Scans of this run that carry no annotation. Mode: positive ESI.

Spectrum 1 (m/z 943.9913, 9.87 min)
943.992: 1000
420.412: 376
282.115: 362
480.489: 347
598.837: 326
644.398: 326
668.690: 326
676.016: 312
941.015: 312
539.623: 305
607.965: 284
137.097: 277
323.224: 277
600.177: 277
589.164: 270
796.419: 270
489.985: 255
657.974: 255
679.695: 255
469.316: 248
502.425: 248
698.861: 248
152.995: 241
609.934: 241
665.721: 241
707.750: 241
901.981: 241
374.933: 227
481.886: 220
503.032: 220
922.999: 220
317.854: 213
608.588: 213
763.273: 213
770.786: 213
321.933: 206

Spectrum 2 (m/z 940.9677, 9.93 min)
401.139: 1000
366.986: 981
305.093: 889
451.482: 852
705.120: 852
790.885: 815
615.284: 759
660.314: 741
692.760: 741
480.968: 722
395.470: 704
303.236: 629
510.096: 611
678.989: 611
243.935: 574
535.971: 574
921.989: 537
385.880: 519
726.875: 519
531.736: 481
534.912: 481
566.923: 481
905.384: 444
330.941: 426
635.978: 426
511.896: 407
605.964: 407
515.071: 389
785.202: 315
699.650: 296
783.759: 296
597.109: 204
784.957: 204

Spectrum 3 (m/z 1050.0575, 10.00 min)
129.053: 1000
764.494: 216
114.100: 199
107.967: 187
1011.145: 166
175.034: 158
1026.053: 154
790.006: 149
659.097: 145
726.849: 145
760.932: 145
943.984: 145
1007.938: 141
791.036: 137
810.982: 133
915.654: 133
469.117: 129
128.064: 116
859.981: 116
647.848: 112
789.939: 112
922.025: 112
341.940: 108
748.972: 108
767.005: 108
946.958: 108
1005.964: 108
624.715: 104
776.815: 104
921.457: 104
942.511: 104
562.614: 100
901.986: 100
728.841: 91
765.705: 83
450.874: 79

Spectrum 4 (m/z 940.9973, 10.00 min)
368.968: 1000
374.991: 803
287.948: 776
386.983: 697
752.500: 697
442.473: 631
596.793: 631
424.478: 619
507.492: 619
669.804: 619
380.030: 592
414.000: 592
460.988: 592
498.491: 592
174.113: 540
508.004: 526
639.838: 526
769.918: 526
901.986: 513
90.015: 500
788.005: 500
517.006: 447
472.732: 421
525.727: 408
557.795: 382
903.015: 382
516.879: 355
686.426: 355
617.898: 342
335.767: 329
510.744: 329
921.983: 316
644.928: 263
689.297: 211
633.826: 197
508.771: 158

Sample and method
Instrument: maXis
Preparation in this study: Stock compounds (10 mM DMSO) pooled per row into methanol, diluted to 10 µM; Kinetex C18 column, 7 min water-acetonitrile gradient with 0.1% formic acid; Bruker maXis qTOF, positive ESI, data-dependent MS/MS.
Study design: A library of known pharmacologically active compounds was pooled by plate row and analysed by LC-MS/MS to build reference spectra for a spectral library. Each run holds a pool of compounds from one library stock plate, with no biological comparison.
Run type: standard
Dose: 10 µM
Extract: methanol
Dataset: NIH Pharmacologically Active Library
